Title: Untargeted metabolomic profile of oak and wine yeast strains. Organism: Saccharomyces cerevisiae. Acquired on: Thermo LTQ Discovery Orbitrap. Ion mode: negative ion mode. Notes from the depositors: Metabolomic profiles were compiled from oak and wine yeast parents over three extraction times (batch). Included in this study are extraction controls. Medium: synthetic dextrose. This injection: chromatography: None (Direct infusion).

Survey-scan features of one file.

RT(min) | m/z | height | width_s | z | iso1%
0.55 | 655.291 | 2.8e5 | 5 | - | -
0.55 | 655.437 | 2.5e5 | 4 | - | -
0.55 | 163.865 | 8.5e4 | 4 | - | -
0.55 | 163.856 | 7.8e4 | 3 | - | -
0.55 | 163.836 | 7.7e4 | 5 | - | -
0.56 | 656.169 | 1.2e5 | 4 | - | -
0.57 | 326.621 | 1.8e5 | 2 | - | -
0.57 | 163.946 | 9.6e4 | 7 | - | -
0.57 | 72.862 | 7.6e4 | 6 | - | -
0.57 | 171.139 | 3.8e4 | 4 | - | -
0.57 | 308.198 | 3.7e4 | 8 | - | -
0.58 | 655.662 | 4.0e5 | 5 | - | -
0.58 | 163.935 | 8.0e4 | 2 | - | -
0.59 | 655.792 | 3.5e5 | 8 | - | -
0.59 | 655.307 | 8.9e4 | 5 | - | -
0.59 | 72.894 | 5.8e4 | 3 | - | -
0.59 | 419.554 | 3.2e4 | 6 | - | -
0.59 | 656.183 | 2.5e5 | 2 | - | -
0.59 | 326.604 | 2.1e5 | 3 | - | -
0.59 | 656.249 | 2.1e5 | 4 | - | -
0.59 | 656.300 | 1.1e5 | 4 | - | -
0.59 | 163.984 | 9.6e4 | 8 | - | -
0.59 | 164.018 | 9.3e4 | 4 | - | -
0.59 | 72.912 | 5.4e4 | 4 | - | -
0.59 | 656.745 | 4.4e4 | 4 | - | -
0.59 | 656.536 | 3.5e4 | 4 | - | -
0.60 | 164.010 | 9.9e4 | 9 | - | -
0.60 | 72.892 | 4.4e4 | 4 | - | -
0.61 | 656.091 | 3.8e5 | 4 | - | -
0.61 | 163.991 | 7.2e4 | 2 | - | -
0.61 | 164.002 | 6.7e4 | 6 | - | -
0.61 | 164.046 | 4.6e4 | 3 | - | -
0.61 | 72.915 | 3.5e4 | 10 | - | -
0.61 | 87.276 | 2.7e4 | 4 | - | -
0.62 | 656.036 | 3.7e5 | 3 | - | -
0.62 | 163.920 | 8.2e4 | 2 | - | -
0.62 | 163.977 | 8.1e4 | 9 | - | -
0.62 | 201.135 | 6.9e4 | 12 | - | -
0.62 | 655.103 | 3.2e4 | 4 | - | -
0.63 | 655.899 | 3.3e5 | 3 | - | -
0.63 | 164.039 | 6.3e4 | 5 | - | -
0.63 | 81.652 | 2.4e4 | 4 | - | -
0.64 | 655.555 | 2.0e5 | 5 | - | -
0.64 | 326.652 | 4.0e4 | 3 | - | -
0.64 | 655.374 | 2.6e5 | 4 | - | -
0.64 | 655.606 | 2.3e5 | 4 | - | -
0.64 | 655.406 | 1.7e5 | 3 | - | -
0.64 | 655.351 | 1.7e5 | 3 | - | -
0.64 | 326.632 | 1.4e5 | 4 | - | -
0.64 | 163.876 | 7.5e4 | 3 | - | -
0.64 | 485.881 | 5.4e4 | 4 | - | -
0.65 | 655.282 | 1.6e5 | 2 | - | -
0.65 | 655.486 | 1.1e5 | 6 | - | -
0.65 | 72.847 | 5.4e4 | 11 | - | -
0.66 | 656.048 | 5.1e5 | 3 | - | -
0.67 | 656.143 | 1.8e5 | 3 | - | -
0.68 | 656.207 | 1.5e5 | 3 | - | -
0.68 | 163.999 | 9.1e4 | 4 | - | -
0.68 | 163.926 | 8.1e4 | 2 | - | -
0.69 | 656.006 | 3.7e5 | 3 | - | -
0.70 | 679.603 | 6.0e4 | 5 | - | -
0.71 | 655.696 | 3.3e5 | 3 | - | -
